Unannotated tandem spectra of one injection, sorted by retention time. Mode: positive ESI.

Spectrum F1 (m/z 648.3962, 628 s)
Ion m/z	intensity
648.3950	100
496.2934	5
447.2613	5
108.0763	5
628.7149	4
448.2628	4
117.0834	3
621.3754	3
389.2251	3
438.2542	3

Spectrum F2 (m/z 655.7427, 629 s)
Ion m/z	intensity
460.2657	100
431.2513	99
117.0832	92
402.2317	87
373.2098	84
375.2127	81
351.1999	80
467.2707	75
389.2234	74
491.2820	72

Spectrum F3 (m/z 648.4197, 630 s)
Ion m/z	intensity
648.4193	100
645.6507	2
447.2779	2
389.2376	2
621.3973	2
525.3273	1
438.2707	1
448.2832	1
564.3622	1
645.9080	1

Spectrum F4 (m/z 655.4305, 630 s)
Ion m/z	intensity
402.2441	100
409.2511	94
438.2698	83
467.2928	82
447.2747	79
431.2626	77
460.2849	76
489.3025	75
351.2143	73
380.2305	71

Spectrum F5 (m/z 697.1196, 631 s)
Ion m/z	intensity
697.1191	100
648.4219	7
677.4389	5
677.7722	5
648.0913	3
678.0992	3
648.7594	3
438.2803	3
409.2576	3
467.3021	2

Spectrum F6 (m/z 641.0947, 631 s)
Ion m/z	intensity
389.2381	100
438.2708	100
409.2558	91
447.2808	83
467.2953	68
331.1987	55
351.2141	52
380.2338	49
438.7749	47
496.3156	41

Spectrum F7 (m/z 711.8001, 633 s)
Ion m/z	intensity
711.8012	100
621.4026	1
447.2821	1
438.2740	1
663.1070	1
505.3195	1
446.2737	1
496.3124	1
409.2591	1
662.7649	1

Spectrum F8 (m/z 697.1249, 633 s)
Ion m/z	intensity
697.1246	100
648.7607	3
563.3663	2
395.2378	2
505.3223	2
648.4249	1
409.2600	1
648.0933	1
447.2839	1
395.7450	1

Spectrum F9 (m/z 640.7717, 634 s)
Ion m/z	intensity
447.2888	100
389.2485	93
438.2836	83
438.7845	67
380.2436	67
496.3227	66
409.2651	65
467.3041	56
117.0902	54
409.7645	50

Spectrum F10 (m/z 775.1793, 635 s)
Ion m/z	intensity
775.1820	100
726.4869	7
697.4695	5
726.8123	4
648.4411	4
438.2873	3
696.7982	3
431.2646	3
697.1329	3
727.1513	3

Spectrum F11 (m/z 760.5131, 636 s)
Ion m/z	intensity
760.5140	100
711.8170	10
712.1541	9
648.0925	4
711.4789	3
712.4814	3
648.4371	3
447.3008	3
697.1411	2
482.3185	2

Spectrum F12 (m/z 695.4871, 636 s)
Ion m/z	intensity
648.1056	100
648.4430	82
453.2908	44
648.7740	43
186.1234	37
482.3127	37
389.2498	36
395.2540	33
693.1929	31
409.2643	31

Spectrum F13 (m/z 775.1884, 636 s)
Ion m/z	intensity
775.1880	100
454.2736	5
726.4970	2
461.2830	2
711.8063	2
305.1515	2
750.8210	2
117.0892	2
505.3262	2
727.4897	2

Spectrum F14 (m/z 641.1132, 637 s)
Ion m/z	intensity
409.2666	100
389.2501	78
447.2952	75
467.8110	58
467.3076	56
409.7661	48
117.0902	47
448.2956	47
496.3288	45
331.2094	43

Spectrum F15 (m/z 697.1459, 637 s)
Ion m/z	intensity
697.1458	100
648.4460	1
389.2534	1
648.7843	1
438.2872	1
419.2673	1
438.7967	1
447.2955	1
621.4227	1
453.2981	1

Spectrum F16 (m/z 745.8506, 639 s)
Ion m/z	intensity
745.8510	100
697.1522	5
697.4857	4
696.8136	3
697.8159	3
431.7878	2
698.1508	1
468.3090	1
438.2867	1
533.3545	1

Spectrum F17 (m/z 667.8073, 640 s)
Ion m/z	intensity
667.8084	100
117.0925	3
447.3037	3
563.3959	3
648.1213	3
467.3198	3
648.4563	3
438.7993	2
621.4431	2
505.3479	2

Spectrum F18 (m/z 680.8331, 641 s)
Ion m/z	intensity
460.3096	100
549.3734	87
447.3065	79
665.4661	75
373.2468	75
431.2900	74
438.3002	64
547.3766	58
505.3477	57
607.4176	56

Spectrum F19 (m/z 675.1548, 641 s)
Ion m/z	intensity
460.3132	100
380.2552	100
496.3443	77
431.2906	77
447.3059	74
373.2479	67
433.2889	66
117.0939	65
489.3399	64
431.7952	58

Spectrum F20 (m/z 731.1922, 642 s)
Ion m/z	intensity
731.1920	100
682.8245	7
682.4899	6
682.1569	5
447.3105	3
388.2570	2
361.2426	1
417.2751	1
453.3083	1
158.9693	1

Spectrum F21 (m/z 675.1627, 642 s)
Ion m/z	intensity
402.2763	100
433.2951	97
460.3173	87
547.3830	85
460.8168	79
373.2567	72
409.2807	71
489.3381	71
467.3281	69
447.3131	64

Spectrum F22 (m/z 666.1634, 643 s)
Ion m/z	intensity
447.3141	100
621.4429	79
409.2843	72
467.3276	71
505.3557	61
438.3045	60
389.2674	55
380.2614	51
409.7836	50
390.2699	34

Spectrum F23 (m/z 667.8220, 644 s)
Ion m/z	intensity
667.8224	100
621.4517	2
447.3135	2
438.3088	1
467.3299	1
563.4042	1
409.2861	1
389.2712	1
496.3522	1
313.2111	1

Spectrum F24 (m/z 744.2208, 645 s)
Ion m/z	intensity
467.3289	100
740.8599	89
438.3095	86
741.1923	86
740.5405	81
410.2755	78
389.2781	77
739.5167	76
667.8343	73
391.2498	70

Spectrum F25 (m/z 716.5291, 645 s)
Ion m/z	intensity
716.5289	100
667.8237	6
668.1653	6
667.4872	3
505.3640	3
668.4980	3
621.4564	2
424.2959	2
482.3359	2
438.3180	2

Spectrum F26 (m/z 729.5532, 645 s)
Ion m/z	intensity
682.1710	100
682.8386	74
682.5058	62
726.5372	33
453.3178	31
175.1431	30
186.1327	26
446.3090	26
133.0920	25
637.4456	24

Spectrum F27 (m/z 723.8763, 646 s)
Ion m/z	intensity
667.4950	100
668.1625	77
667.8270	74
682.1625	40
682.5006	30
504.3517	22
496.3687	20
668.4943	19
562.3991	19
389.2689	19

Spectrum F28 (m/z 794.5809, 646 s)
Ion m/z	intensity
794.5801	100
745.8760	19
746.5535	10
746.2110	9
667.8282	8
745.5522	7
716.8529	6
716.5196	6
682.1702	5
746.8817	5

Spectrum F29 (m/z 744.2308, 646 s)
Ion m/z	intensity
740.5312	100
740.8719	92
741.2110	76
667.4936	75
389.2737	70
668.1599	68
716.5200	61
468.3279	60
667.8300	59
439.3013	54

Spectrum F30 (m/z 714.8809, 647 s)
Ion m/z	intensity
667.8318	100
668.1650	98
667.4961	88
668.4986	41
447.3217	22
711.5153	17
711.8513	15
424.8004	14
679.5029	14
175.1443	14

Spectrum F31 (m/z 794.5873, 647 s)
Ion m/z	intensity
794.5884	100
746.2233	11
745.8879	9
716.8660	8
668.1689	6
667.8372	6
730.8640	6
731.2104	5
682.5005	4
682.8387	4

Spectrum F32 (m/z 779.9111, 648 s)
Ion m/z	intensity
779.9125	100
731.5411	22
731.2103	20
730.8714	16
667.8237	9
667.4973	9
731.8750	7
668.1591	6
732.2188	5
482.3483	5

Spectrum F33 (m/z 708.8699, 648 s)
Ion m/z	intensity
667.4968	100
667.8317	55
467.3353	35
409.2893	32
511.3665	31
395.2743	25
540.3846	25
175.1426	23
117.1004	23
496.8537	23

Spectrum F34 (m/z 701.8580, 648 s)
Ion m/z	intensity
701.8561	100
682.5073	8
389.2827	4
682.1717	4
438.3168	4
158.9739	3
299.2002	3
496.8663	3
431.3126	3
682.8333	3

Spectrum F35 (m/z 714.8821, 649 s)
Ion m/z	intensity
667.8345	100
667.4966	89
668.1663	67
668.4990	51
453.3217	24
117.0979	20
389.2793	19
482.3429	18
709.5197	17
668.8371	17

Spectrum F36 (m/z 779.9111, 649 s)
Ion m/z	intensity
779.9126	100
731.2086	9
730.8716	9
732.2123	7
731.5448	7
667.5040	6
667.8353	6
716.1988	4
462.3252	4
668.1668	4

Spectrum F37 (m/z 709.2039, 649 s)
Ion m/z	intensity
667.4988	100
667.8342	79
668.1733	46
453.3275	40
424.3007	36
569.4172	36
467.3421	31
482.3442	24
117.0975	23
389.2766	22

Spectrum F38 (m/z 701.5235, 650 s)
Ion m/z	intensity
701.5236	100
438.8177	3
117.1016	3
447.3200	2
375.2568	2
505.3683	2
403.2920	2
621.4612	2
547.4052	2
549.3947	2

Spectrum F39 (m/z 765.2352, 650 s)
Ion m/z	intensity
765.2339	100
716.8675	24
716.5350	20
716.1998	18
717.2048	11
701.5170	5
717.5372	4
177.1290	4
175.1466	4
337.2355	4

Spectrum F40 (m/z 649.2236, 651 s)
Ion m/z	intensity
649.2255	100
647.4756	61
583.4389	29
233.1945	23
308.7304	22
498.3560	21
363.8202	20
441.9973	19
343.2440	19
363.2441	19

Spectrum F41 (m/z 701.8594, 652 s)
Ion m/z	intensity
701.8588	100
389.2752	2
402.2807	2
431.3068	2
380.2720	2
313.2141	2
467.3406	2
607.4474	1
409.2904	1
447.3231	1

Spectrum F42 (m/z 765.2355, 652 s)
Ion m/z	intensity
765.2362	100
716.5333	12
716.8685	9
716.1964	6
717.2067	5
701.5234	5
717.5301	4
497.3596	3
431.3065	2
158.9740	2

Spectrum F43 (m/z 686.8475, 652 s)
Ion m/z	intensity
686.8475	100
667.4985	14
668.1683	10
667.8329	10
389.2794	4
467.3403	4
496.3578	4
447.3237	4
371.2680	3
679.5083	3

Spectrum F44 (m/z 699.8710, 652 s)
Ion m/z	intensity
460.3299	100
621.4545	96
697.0027	94
409.2910	86
447.3226	79
665.4828	77
697.1841	76
117.0992	75
518.3737	69
696.8552	68

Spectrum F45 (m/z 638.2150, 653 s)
Ion m/z	intensity
638.2182	100
409.2939	27
588.3476	22
158.9753	21
519.3616	21
570.4177	19
273.2014	19
489.3884	18
424.2941	17
89.0673	17

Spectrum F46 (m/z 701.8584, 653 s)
Ion m/z	intensity
701.8584	100
460.3311	1
375.2565	1
447.3223	1
380.2693	1
489.3519	1
373.2615	1
431.3069	1
491.3527	1
460.8348	1

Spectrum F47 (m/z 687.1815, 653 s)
Ion m/z	intensity
687.1808	100
667.4999	6
667.8247	5
438.3185	3
467.8485	3
447.3193	2
679.5136	2
554.4076	2
496.8600	2
685.5076	2

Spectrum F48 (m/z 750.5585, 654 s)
Ion m/z	intensity
750.5616	100
701.5180	19
702.1930	18
701.8551	15
702.5234	8
489.3658	4
186.1399	4
475.8461	4
718.5110	4
504.8569	4

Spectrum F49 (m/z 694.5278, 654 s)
Ion m/z	intensity
438.3194	100
431.3076	92
496.3648	87
433.3059	87
402.2826	82
460.3326	79
467.3423	76
518.3771	71
448.3189	65
117.0993	64

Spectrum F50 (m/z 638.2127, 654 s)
Ion m/z	intensity
638.2150	100
327.2469	22
163.0083	22
158.9746	22
556.7401	19
439.7805	18
614.8668	18
333.1761	17
586.3043	17
556.3929	17

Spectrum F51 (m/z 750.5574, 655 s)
Ion m/z	intensity
750.5573	100
701.8565	11
701.5172	7
702.1886	5
702.5214	5
702.8535	3
521.3622	2
686.8265	2
621.4534	2
533.3787	2

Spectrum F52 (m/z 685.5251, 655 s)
Ion m/z	intensity
438.3164	100
380.2718	92
447.3226	89
467.3388	81
563.4094	79
409.2938	66
505.3683	66
683.1735	62
389.2768	56
682.5098	56

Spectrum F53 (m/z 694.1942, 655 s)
Ion m/z	intensity
389.2782	100
438.3113	99
380.2654	86
431.3080	83
373.2628	75
467.8414	74
460.3304	69
547.8950	64
431.8097	64
402.2791	63

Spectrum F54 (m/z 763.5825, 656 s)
Ion m/z	intensity
716.1901	100
716.8742	96
716.5329	92
687.1754	85
447.3195	50
497.8585	48
372.2609	47
717.1907	47
505.3581	46
468.3250	44

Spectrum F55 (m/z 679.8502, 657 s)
Ion m/z	intensity
409.2910	100
467.3365	82
380.2699	66
313.2175	59
496.3597	58
525.8870	54
389.2777	50
371.2609	46
438.8175	46
495.3594	45

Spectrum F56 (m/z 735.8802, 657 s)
Ion m/z	intensity
735.8794	100
687.1780	22
687.5147	18
686.8391	15
687.8483	10
716.5362	7
688.1791	5
158.9712	4
496.3543	4
716.4901	4

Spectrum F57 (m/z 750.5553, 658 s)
Ion m/z	intensity
750.5540	100
702.1855	4
701.8555	4
701.5176	4
438.3127	2
686.8423	2
117.0971	2
525.3789	2
191.1402	1
702.5231	1

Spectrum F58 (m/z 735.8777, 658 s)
Ion m/z	intensity
735.8779	100
687.5084	13
687.1776	8
687.8524	5
686.8444	4
688.1796	3
158.9734	3
438.3131	3
115.0806	2
117.1012	2

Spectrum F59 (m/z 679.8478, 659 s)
Ion m/z	intensity
409.2882	100
438.3158	75
380.2698	67
467.3349	66
447.3209	66
496.3593	56
467.8409	54
409.7916	50
438.8150	50
389.2765	50

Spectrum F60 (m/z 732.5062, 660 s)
Ion m/z	intensity
686.8433	100
687.1765	95
687.5131	86
687.8441	36
117.0983	15
453.3118	15
688.1822	14
730.8679	12
438.3225	10
511.3656	10

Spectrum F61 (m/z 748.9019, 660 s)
Ion m/z	intensity
701.8537	100
701.5197	83
702.1852	74
702.5159	55
505.3665	48
417.2882	45
388.2688	36
621.4557	34
504.3543	33
533.3736	32

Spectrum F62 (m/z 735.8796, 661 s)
Ion m/z	intensity
735.8819	100
687.1776	7
686.8466	7
687.5140	6
687.8434	5
679.5029	2
453.3268	2
380.2698	2
525.3868	2
438.3193	2

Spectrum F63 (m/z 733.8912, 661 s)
Ion m/z	intensity
687.1800	100
686.8436	82
687.5138	79
687.8451	42
438.3175	16
511.3675	15
389.2738	14
453.3219	13
303.1945	13
482.3437	12

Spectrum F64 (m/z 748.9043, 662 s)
Ion m/z	intensity
701.8559	100
702.5250	82
701.5162	74
447.3214	62
496.3641	54
746.5493	51
612.4393	48
417.2998	47
702.1877	46
745.1961	45

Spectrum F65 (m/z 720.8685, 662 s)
Ion m/z	intensity
720.8674	100
701.5211	18
701.8510	17
702.2015	9
717.5377	7
525.8856	6
99.0867	6
409.8010	5
431.3080	5
373.7621	5

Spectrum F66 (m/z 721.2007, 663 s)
Ion m/z	intensity
721.2009	100
701.8526	8
702.1837	7
701.5190	5
273.2057	5
445.3019	4
373.2602	4
679.5250	3
117.0968	3
389.2737	3

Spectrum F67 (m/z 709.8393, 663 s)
Ion m/z	intensity
686.8437	100
687.1744	77
687.5101	62
687.8433	24
707.1957	15
706.5243	15
688.1789	14
706.8600	14
707.5137	8
706.1871	7

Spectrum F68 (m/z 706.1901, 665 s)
Ion m/z	intensity
706.1902	100
686.8392	76
687.1769	44
687.5121	29
687.8402	13
702.5140	12
703.5156	10
703.1945	10
389.2780	9
675.2391	9

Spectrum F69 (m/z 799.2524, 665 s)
Ion m/z	intensity
799.2541	100
687.1788	22
751.5536	11
735.5533	9
687.5139	8
750.5583	7
750.2151	7
686.8473	6
769.9045	6
751.2297	6

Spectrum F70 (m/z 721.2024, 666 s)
Ion m/z	intensity
721.2029	100
460.3287	3
117.0996	2
375.2540	2
554.4000	2
380.2791	2
373.2598	2
438.3096	2
489.3561	1
402.7864	1

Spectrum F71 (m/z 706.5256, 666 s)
Ion m/z	intensity
706.5253	100
686.8400	22
687.1746	16
687.5113	8
679.4974	5
409.3001	4
687.8478	4
438.3124	4
186.1344	3
447.3224	3

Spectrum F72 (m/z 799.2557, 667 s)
Ion m/z	intensity
799.2563	100
750.5593	10
750.8928	9
686.8421	7
438.3066	6
735.5370	6
795.5778	5
583.4258	5
687.5143	5
548.8950	5

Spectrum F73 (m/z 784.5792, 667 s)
Ion m/z	intensity
784.5775	100
736.2112	17
736.5469	11
735.5435	11
735.8761	11
736.8609	8
447.3224	6
687.1718	5
721.5250	5
477.3336	5

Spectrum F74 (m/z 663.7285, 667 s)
Ion m/z	intensity
663.7291	100
431.3007	24
158.9738	22
482.3388	20
649.9842	20
193.0272	19
547.3903	19
490.3443	18
613.2870	18
527.3489	18

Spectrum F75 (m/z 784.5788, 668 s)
Ion m/z	intensity
784.5789	100
735.8753	13
735.5461	8
736.2101	7
439.3030	4
736.5443	4
686.8453	4
720.8500	4
468.3195	3
721.8665	3

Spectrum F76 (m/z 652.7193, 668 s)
Ion m/z	intensity
652.7184	100
591.4103	19
438.3149	16
562.9165	15
180.1032	13
349.2070	12
178.1211	12
178.0203	12
623.4099	12
417.3005	11

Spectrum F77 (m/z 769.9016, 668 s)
Ion m/z	intensity
769.9017	100
721.1969	24
721.5334	17
720.8653	14
489.3432	9
721.8762	8
722.1990	6
467.3363	5
620.9377	5
750.2192	5

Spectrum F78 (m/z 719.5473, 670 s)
Ion m/z	intensity
402.2838	100
433.3025	80
117.0972	74
525.3821	73
431.3057	72
409.2893	71
380.2675	68
447.3200	67
489.3524	64
491.3481	61

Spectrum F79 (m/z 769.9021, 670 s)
Ion m/z	intensity
769.9008	100
720.8603	17
721.2002	16
721.8645	10
721.5341	10
475.3317	4
722.2103	4
447.3274	4
424.2862	3
157.1341	3

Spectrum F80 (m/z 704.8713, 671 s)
Ion m/z	intensity
438.3120	100
409.2871	90
701.8470	86
496.3557	81
409.7890	81
380.2641	74
447.3179	72
621.4567	69
679.5010	69
186.1318	67

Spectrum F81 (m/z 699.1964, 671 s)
Ion m/z	intensity
409.2922	100
438.3132	92
380.2647	74
525.3852	56
467.3358	54
563.4054	48
505.3652	47
554.4065	45
389.2769	44
467.8367	44

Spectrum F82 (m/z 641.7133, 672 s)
Ion m/z	intensity
641.7074	100
158.9717	35
403.2952	34
453.3078	34
371.2642	32
373.2596	31
163.0017	31
445.3223	31
425.2774	29
402.7883	28

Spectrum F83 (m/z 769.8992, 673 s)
Ion m/z	intensity
769.8998	100
721.5316	9
721.1961	7
720.8680	5
417.2841	3
438.3104	3
175.1465	3
722.1988	3
706.1880	3
707.1998	3

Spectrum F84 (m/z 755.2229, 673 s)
Ion m/z	intensity
755.2230	100
706.5260	24
706.1864	21
706.8590	20
707.2014	13
467.8253	7
707.5203	7
395.2750	6
735.8708	5
511.8532	4

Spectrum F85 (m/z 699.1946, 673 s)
Ion m/z	intensity
409.2900	100
438.3100	94
467.3366	86
447.3171	81
117.0972	60
525.3824	59
389.2753	54
409.7921	52
342.2396	51
380.2665	49

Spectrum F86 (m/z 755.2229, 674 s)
Ion m/z	intensity
755.2247	100
706.5229	17
706.8565	16
706.1861	15
707.1848	7
351.7490	4
707.5271	4
708.1970	3
707.8536	3
482.8348	3

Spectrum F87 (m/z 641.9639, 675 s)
Ion m/z	intensity
641.9695	100
380.2699	40
437.2145	38
590.4458	35
327.2426	33
489.8364	33
401.2773	33
526.3804	31
511.9077	30
482.8393	28

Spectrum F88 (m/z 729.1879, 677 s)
Ion m/z	intensity
706.5237	100
706.1879	89
706.8628	55
707.1937	38
725.5400	9
708.5309	6
706.3884	6
707.5157	6
705.8128	5
726.2098	5

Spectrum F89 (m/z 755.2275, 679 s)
Ion m/z	intensity
755.2266	100
706.5229	13
706.8575	8
706.1913	8
707.1962	5
707.5221	4
496.3600	4
438.3181	3
409.2878	2
737.5436	2

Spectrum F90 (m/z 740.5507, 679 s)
Ion m/z	intensity
740.5495	100
721.2040	7
438.3158	5
721.5355	4
576.3954	4
410.2929	4
460.8279	3
720.8649	3
367.7492	3
549.4020	3

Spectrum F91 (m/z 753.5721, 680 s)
Ion m/z	intensity
706.8566	100
706.1923	99
706.5292	94
707.1970	40
707.5286	18
447.3134	17
505.3684	13
467.8430	13
438.3124	13
750.5490	13

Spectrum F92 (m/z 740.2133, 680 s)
Ion m/z	intensity
740.2127	100
679.4937	5
389.2751	5
409.7953	4
721.5065	4
460.3223	4
467.8536	3
331.2276	3
438.3171	3
720.8752	3

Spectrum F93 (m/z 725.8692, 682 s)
Ion m/z	intensity
725.8721	100
706.5283	15
706.1885	14
706.8511	12
689.4884	7
707.1923	5
722.2100	4
467.8340	4
448.3261	4
409.8004	4

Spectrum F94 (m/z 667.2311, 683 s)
Ion m/z	intensity
667.2311	100
598.4384	25
526.3619	18
90.9828	15
396.2473	15
108.0946	15
407.9515	15
132.9505	15
630.6968	15
247.8437	15

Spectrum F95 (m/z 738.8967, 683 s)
Ion m/z	intensity
467.3366	100
736.5318	87
736.7798	87
402.2817	86
735.8657	85
380.2630	76
389.2713	71
433.2969	71
576.4142	71
736.2130	70

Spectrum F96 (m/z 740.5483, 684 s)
Ion m/z	intensity
740.5482	100
433.3050	3
496.8591	2
489.3415	2
431.3031	2
344.2401	2
447.3204	2
721.2134	2
467.8275	2
518.8742	2

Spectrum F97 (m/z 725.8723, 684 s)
Ion m/z	intensity
725.8707	100
706.1899	7
706.5193	5
706.8578	5
380.2715	3
331.2293	3
409.2904	3
389.2723	3
438.3129	3
621.4554	3

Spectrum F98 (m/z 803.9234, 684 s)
Ion m/z	intensity
803.9212	100
755.5777	11
555.3707	7
754.8895	6
755.8902	6
343.2340	6
227.9748	5
433.3008	5
87.9852	5
725.8748	4

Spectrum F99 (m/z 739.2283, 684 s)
Ion m/z	intensity
489.3473	100
518.8760	89
409.2913	83
505.3645	81
179.1278	77
489.8491	73
554.4080	70
735.2518	70
583.4107	64
389.2695	62

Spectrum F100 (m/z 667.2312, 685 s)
Ion m/z	intensity
667.2341	100
584.4131	33
294.9507	32
360.2270	29
473.8519	29
351.2504	29
352.2386	28
395.2828	28
496.8616	28
226.9667	27

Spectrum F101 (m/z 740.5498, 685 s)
Ion m/z	intensity
740.5497	100
117.0977	3
409.2925	3
489.3536	3
679.4897	2
447.3182	2
375.2575	2
460.3274	2
491.3503	2
373.2597	2

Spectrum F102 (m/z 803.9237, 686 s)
Ion m/z	intensity
803.9211	100
439.2961	12
438.3113	10
740.5527	10
497.3433	10
739.5403	10
755.2144	10
754.9172	9
726.5557	8
726.1974	8

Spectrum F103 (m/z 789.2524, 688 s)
Ion m/z	intensity
789.2510	100
740.8839	15
740.5499	12
741.2156	10
741.5397	8
460.3393	5
496.3606	5
533.3856	5
740.4627	5
725.8851	4

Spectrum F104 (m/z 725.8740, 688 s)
Ion m/z	intensity
725.8741	100
438.3114	4
380.2690	2
525.3815	2
447.3156	2
389.2751	2
409.2896	2
467.8395	2
563.4097	2
505.3624	1

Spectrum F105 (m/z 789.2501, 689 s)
Ion m/z	intensity
789.2516	100
740.5521	19
740.8865	10
740.2108	9
741.5450	6
157.1284	6
447.3233	5
741.2186	5
649.4839	4
115.0869	4

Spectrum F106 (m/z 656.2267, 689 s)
Ion m/z	intensity
656.2277	100
117.1003	16
108.0924	16
403.2558	16
409.7894	16
562.4124	16
496.8672	16
652.7152	15
496.3710	15
244.1773	14

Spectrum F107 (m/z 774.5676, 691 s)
Ion m/z	intensity
774.5707	100
725.8651	43
726.2072	31
725.5388	27
726.5420	20
117.1006	9
727.2144	7
755.5468	6
419.2845	6
511.3626	6

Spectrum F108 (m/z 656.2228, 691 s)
Ion m/z	intensity
656.2186	100
148.9899	25
389.2771	21
90.9997	17
447.7914	17
429.2994	16
528.3737	16
603.8136	16
133.0948	16
387.2578	16

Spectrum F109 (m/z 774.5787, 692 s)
Ion m/z	intensity
774.5779	100
726.5486	29
725.8766	28
725.5436	18
726.2140	17
467.3500	6
726.8788	5
769.5226	5
773.0617	5
593.4298	5

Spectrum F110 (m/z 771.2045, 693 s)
Ion m/z	intensity
725.8765	100
725.5433	61
726.2111	56
726.5453	33
726.8899	17
337.2221	9
447.3199	9
725.9950	9
769.2363	9
186.1378	8

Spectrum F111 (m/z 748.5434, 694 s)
Ion m/z	intensity
725.8815	100
725.5403	82
726.2123	68
726.5475	44
745.2268	19
726.4605	15
745.8909	13
726.8845	12
725.6187	10
554.9217	10

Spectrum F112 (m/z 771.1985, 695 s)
Ion m/z	intensity
725.8705	100
726.2115	61
725.5372	45
726.5444	24
409.8060	12
511.3638	12
395.2865	11
409.2811	10
467.3386	9
511.8693	9

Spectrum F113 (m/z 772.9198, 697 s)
Ion m/z	intensity
726.2028	100
725.5419	87
725.8782	80
726.5456	51
727.2065	23
467.3433	20
770.2457	18
395.2765	18
604.9351	17
308.6975	16

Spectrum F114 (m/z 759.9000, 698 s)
Ion m/z	intensity
759.9007	100
186.1328	6
489.3395	5
665.4789	5
518.3741	5
438.3192	5
681.5027	5
431.3048	4
496.3756	4
692.7734	4

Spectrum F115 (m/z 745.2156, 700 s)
Ion m/z	intensity
745.2157	100
725.5336	31
725.8666	24
726.1968	12
467.3276	10
115.0797	9
157.1311	7
496.3427	7
526.3900	7
679.4845	7

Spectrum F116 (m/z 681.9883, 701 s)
Ion m/z	intensity
681.9847	100
667.4644	32
680.4798	31
678.4857	27
351.7554	21
497.8252	20
178.1755	19
425.2953	19
511.1941	18
117.0952	18

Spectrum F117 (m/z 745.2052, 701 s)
Ion m/z	intensity
745.2070	100
726.1935	14
725.5321	11
467.3239	10
467.8276	7
438.3014	6
496.3545	6
725.8591	5
331.2250	5
438.8061	5

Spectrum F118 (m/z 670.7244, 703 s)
Ion m/z	intensity
670.7200	100
668.4349	19
301.2214	16
497.3366	15
469.3156	15
667.4316	14
255.0772	14
600.1019	14
101.0770	14
382.9271	14

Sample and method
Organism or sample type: Mus musculus
Acquired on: maXis
Method: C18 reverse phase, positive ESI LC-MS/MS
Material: feces
Time: day after treatment: d17
Treatment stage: Post-treatment
Treatment: pHMO in drinking water
